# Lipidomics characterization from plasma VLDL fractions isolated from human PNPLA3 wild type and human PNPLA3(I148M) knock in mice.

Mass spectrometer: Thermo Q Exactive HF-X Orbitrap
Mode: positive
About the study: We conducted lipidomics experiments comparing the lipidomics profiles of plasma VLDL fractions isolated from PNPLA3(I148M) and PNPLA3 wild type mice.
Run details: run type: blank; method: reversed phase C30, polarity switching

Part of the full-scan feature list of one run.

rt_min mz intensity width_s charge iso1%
18.47 984.9065 1.6e6 3 - -
18.47 1055.9447 1.6e6 7 1 83
18.47 1026.9299 9.4e5 6 1 61
18.47 1012.9298 7.1e5 8 1 45
18.47 1052.9471 6.5e5 7 1 56
18.49 1011.9169 6.9e5 7 - -
18.53 1283.1581 2.4e6 7 1 93
18.55 1266.1316 6.2e6 7 1 88
18.55 1288.1136 4.7e6 6 1 87
18.55 1246.1632 1.6e6 7 1 86
18.55 1354.1969 6.7e5 5 1 85
18.56 1181.3424 2.9e6 5 1 107
18.56 1195.3583 1.1e6 5 - -
18.56 399.3080 7.3e5 142 - -
18.56 224.8607 5.8e5 10 - -
18.56 1136.2645 5.3e5 6 - -
18.58 1128.3169 6.7e7 5 1 111
18.58 1199.3539 4.0e6 5 1 103
18.58 1155.3270 3.7e6 5 1 110
18.58 1196.3566 1.9e6 6 1 97
18.58 1149.2442 8.2e5 4 1 96
18.58 282.5720 6.5e5 5 2 55
18.58 282.0723 6.5e5 6 - -
18.58 282.3224 6.3e5 5 - -
18.58 282.3322 5.7e5 5 - -
18.58 282.5818 5.4e5 4 - -
18.58 1114.2908 5.3e5 4 1 78
18.59 1170.3411 1.1e6 6 1 108
18.60 536.5230 8.4e5 67 - -
18.93 605.6002 8.3e5 169 - -
18.93 592.5644 6.9e5 96 - -
18.94 1203.3363 7.5e7 5 1 101
18.94 1202.3358 6.2e7 5 - -
18.94 1273.3728 4.3e6 5 1 95
18.94 1230.3482 3.7e6 5 1 100
18.94 1229.3458 2.9e6 5 - -
18.94 1255.3606 2.7e6 5 1 102
18.94 1270.3756 1.9e6 6 1 103
18.94 1244.3601 1.3e6 4 1 124
18.94 1269.3767 1.1e6 6 - -
18.94 246.1012 8.6e5 396 - -
18.94 1223.2637 7.8e5 4 1 109
18.94 301.0763 7.5e5 5 2 49
18.94 300.8267 7.3e5 5 - -
18.94 606.6027 6.7e5 60 - -
18.94 300.5767 6.6e5 5 - -
18.94 1211.2833 6.4e5 5 - -
18.94 226.1742 6.2e5 646 - -
18.94 1243.3627 5.4e5 5 - -
18.94 301.3264 5.1e5 4 - -
19.18 700.6069 6.1e5 167 - -
19.19 1017.8938 6.8e5 6 1 74
19.19 995.9120 6.2e5 8 1 76
19.26 1276.3546 5.0e7 5 1 122
19.26 1347.3920 4.1e6 5 1 95
19.26 1303.3642 2.1e6 5 1 127
19.26 1329.3800 1.9e6 5 1 113
19.26 591.5646 1.8e6 111 - -
19.26 1344.3952 1.6e6 6 1 129
19.26 1318.3826 1.1e6 4 1 94
19.26 1343.3957 1.1e6 4 - -
19.26 1298.2832 8.5e5 5 1 96
19.26 319.5806 6.1e5 4 2 40
19.26 319.3309 5.9e5 4 - -
19.28 562.5752 5.8e5 82 - -
19.41 413.2659 7.5e5 373 1 31
19.54 1404.3999 1.9e6 6 1 96
19.54 1403.3981 1.3e6 6 - -
19.55 1350.3737 3.1e7 5 1 133
19.55 1421.4103 2.7e6 5 1 104
19.55 1377.3842 1.6e6 5 1 134
19.55 1418.4133 1.6e6 5 1 109
19.55 561.5719 1.3e6 125 - -
19.55 1358.3605 1.2e6 5 - -
19.55 1393.4008 8.1e5 5 1 96
19.55 1417.4131 7.2e5 5 - -
19.55 1359.3334 6.1e5 5 1 65
19.55 1373.3018 6.0e5 5 1 62
19.55 1392.3995 5.6e5 5 - -
19.66 564.5560 8.5e5 53 - -
19.80 1424.3917 2.6e7 5 1 138
19.80 1495.4300 2.3e6 5 1 135
19.80 1478.4181 1.7e6 5 1 127
19.80 1452.4043 1.7e6 5 1 127
19.80 1492.4326 1.2e6 6 1 107
19.80 1477.4164 1.1e6 5 - -
19.80 1451.4021 1.1e6 5 - -
19.80 1433.3526 7.7e5 4 1 49
19.80 1491.4331 7.6e5 4 - -
19.80 1466.4187 5.1e5 4 1 120
19.85 633.6317 8.8e5 127 - -
19.86 343.1725 2.4e6 551 - -
19.98 634.6339 5.2e5 102 - -
20.02 234.0971 9.4e5 558 - -
20.04 1498.4105 1.9e7 5 1 138
20.04 1526.4226 1.2e6 5 1 118
20.04 1525.4234 7.1e5 6 - -
20.04 1507.3911 6.9e5 5 - -
20.04 1565.4503 5.9e5 4 - -
20.04 1541.4369 5.8e5 4 1 70
